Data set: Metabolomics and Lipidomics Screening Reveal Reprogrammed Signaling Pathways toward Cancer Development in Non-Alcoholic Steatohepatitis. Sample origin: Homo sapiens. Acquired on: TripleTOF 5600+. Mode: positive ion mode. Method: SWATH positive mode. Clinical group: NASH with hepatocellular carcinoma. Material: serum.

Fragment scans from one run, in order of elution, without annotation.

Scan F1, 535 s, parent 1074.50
peak 1053.021 I=64; peak 1053.276 I=63; peak 1053.522 I=100; peak 1062.633 I=93; peak 1063.280 I=63; peak 1063.538 I=50; peak 1063.643 I=60; peak 1063.776 I=50; peak 1067.584 I=93; peak 1068.599 I=62

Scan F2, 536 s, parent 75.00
peak 53.002 I=12; peak 56.051 I=3; peak 58.030 I=4; peak 59.051 I=100; peak 60.054 I=7; peak 60.081 I=6; peak 61.028 I=7; peak 65.042 I=5; peak 69.045 I=16; peak 73.066 I=6

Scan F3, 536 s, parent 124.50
peak 58.065 I=100; peak 59.050 I=22; peak 59.073 I=31; peak 65.039 I=25; peak 70.066 I=10; peak 73.065 I=17; peak 77.037 I=15; peak 109.011 I=10; peak 118.087 I=69; peak 121.025 I=11

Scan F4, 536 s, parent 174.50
peak 91.052 I=42; peak 105.069 I=42; peak 134.061 I=35; peak 135.042 I=68; peak 135.107 I=33; peak 141.069 I=32; peak 149.021 I=74; peak 162.054 I=56; peak 162.110 I=100; peak 163.038 I=52

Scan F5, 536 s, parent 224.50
peak 93.069 I=32; peak 149.024 I=99; peak 159.067 I=44; peak 165.055 I=41; peak 188.071 I=35; peak 201.109 I=32; peak 205.160 I=100; peak 219.059 I=54; peak 220.182 I=41; peak 222.116 I=45

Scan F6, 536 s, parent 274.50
peak 85.029 I=6; peak 121.026 I=3; peak 149.023 I=100; peak 150.026 I=10; peak 205.087 I=7; peak 251.186 I=4; peak 255.175 I=3; peak 260.187 I=13; peak 270.277 I=3; peak 272.184 I=4

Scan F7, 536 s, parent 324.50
peak 89.058 I=100; peak 133.085 I=94; peak 177.112 I=44; peak 187.098 I=38; peak 241.101 I=63; peak 256.102 I=47; peak 301.130 I=42; peak 304.207 I=71; peak 313.249 I=38; peak 317.108 I=62

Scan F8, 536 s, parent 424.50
peak 89.058 I=53; peak 133.084 I=93; peak 177.111 I=42; peak 263.148 I=23; peak 404.232 I=97; peak 404.732 I=51; peak 412.745 I=100; peak 413.246 I=54; peak 415.251 I=32; peak 421.256 I=45

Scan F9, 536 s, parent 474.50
peak 89.058 I=43; peak 133.086 I=77; peak 177.113 I=34; peak 341.020 I=84; peak 429.094 I=58; peak 443.287 I=100; peak 445.122 I=63; peak 446.121 I=38; peak 457.270 I=47; peak 465.273 I=36

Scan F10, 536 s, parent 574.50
peak 89.058 I=39; peak 133.084 I=70; peak 542.283 I=55; peak 553.830 I=61; peak 554.332 I=42; peak 561.260 I=55; peak 562.345 I=52; peak 564.361 I=100; peak 567.335 I=37; peak 569.308 I=53

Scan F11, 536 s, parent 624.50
peak 133.084 I=24; peak 355.068 I=33; peak 591.355 I=30; peak 604.356 I=74; peak 606.340 I=35; peak 608.383 I=100; peak 609.381 I=44; peak 610.179 I=67; peak 611.184 I=43; peak 612.177 I=26

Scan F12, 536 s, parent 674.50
peak 120.080 I=72; peak 133.085 I=41; peak 253.120 I=67; peak 610.749 I=44; peak 611.248 I=46; peak 652.415 I=100; peak 653.418 I=39; peak 663.271 I=99; peak 663.775 I=83; peak 664.272 I=40
